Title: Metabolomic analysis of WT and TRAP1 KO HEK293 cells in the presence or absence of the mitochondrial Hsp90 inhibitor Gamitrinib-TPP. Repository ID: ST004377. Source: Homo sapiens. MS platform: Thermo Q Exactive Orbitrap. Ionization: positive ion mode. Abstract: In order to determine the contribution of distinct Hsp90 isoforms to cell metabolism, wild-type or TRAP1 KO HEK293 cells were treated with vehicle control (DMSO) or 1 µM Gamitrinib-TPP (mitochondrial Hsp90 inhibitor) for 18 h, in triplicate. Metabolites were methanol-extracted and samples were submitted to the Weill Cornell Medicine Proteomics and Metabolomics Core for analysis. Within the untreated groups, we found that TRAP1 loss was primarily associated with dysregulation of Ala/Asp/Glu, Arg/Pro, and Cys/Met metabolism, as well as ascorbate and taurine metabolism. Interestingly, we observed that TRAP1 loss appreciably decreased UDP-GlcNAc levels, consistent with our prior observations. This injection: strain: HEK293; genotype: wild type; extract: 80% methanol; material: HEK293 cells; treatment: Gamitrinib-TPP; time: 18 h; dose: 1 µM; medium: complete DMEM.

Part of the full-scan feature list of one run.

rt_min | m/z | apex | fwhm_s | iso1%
14.00 | 295.996 | 1.2e5 | 17 | -
14.00 | 317.978 | 1.8e4 | 14 | -
14.04 | 426.007 | 5.4e4 | 16 | -
14.04 | 288.048 | 1.7e4 | 24 | -
14.07 | 404.025 | 2.6e5 | 17 | 11
14.07 | 340.081 | 7.1e4 | 12 | -
14.07 | 270.058 | 3.1e4 | 21 | -
14.07 | 192.050 | 1.8e4 | 12 | -
14.07 | 70.570 | 1.6e4 | 8 | -
14.07 | 971.028 | 1.6e4 | 10 | -
14.11 | 657.123 | 9.7e4 | 17 | 25
14.11 | 292.009 | 4.2e4 | 16 | -
14.11 | 651.115 | 3.7e4 | 14 | 26
14.11 | 755.100 | 2.2e4 | 13 | -
14.11 | 318.130 | 1.8e4 | 66 | -
14.11 | 733.117 | 1.6e4 | 14 | -
14.11 | 149.023 | 1.5e4 | 100 | -
14.13 | 307.083 | 5.8e4 | 12 | -
14.13 | 202.071 | 2.4e4 | 24 | -
14.13 | 679.105 | 2.0e4 | 16 | -
14.13 | 188.176 | 1.5e4 | 55 | -
14.13 | 140.071 | 1.5e4 | 97 | -
14.15 | 205.155 | 1.0e5 | 17 | 10
14.15 | 150.128 | 1.7e4 | 387 | -
14.15 | 613.200 | 1.7e4 | 10 | -
14.17 | 395.087 | 1.0e5 | 14 | 17
14.17 | 170.092 | 1.5e4 | 45 | -
14.20 | 187.000 | 6.5e4 | 18 | -
14.20 | 304.025 | 4.1e4 | 13 | -
14.20 | 204.027 | 2.3e4 | 17 | -
14.20 | 143.118 | 1.6e4 | 371 | -
14.22 | 208.982 | 4.7e4 | 17 | -
14.24 | 230.964 | 6.9e4 | 18 | -
14.24 | 328.941 | 3.8e4 | 16 | -
14.24 | 556.138 | 1.9e4 | 13 | -
14.24 | 458.848 | 1.7e4 | 24 | -
14.24 | 366.926 | 1.6e4 | 17 | -
14.26 | 334.035 | 8.5e4 | 16 | -
14.26 | 238.038 | 6.4e4 | 13 | -
14.26 | 356.017 | 1.8e4 | 14 | -
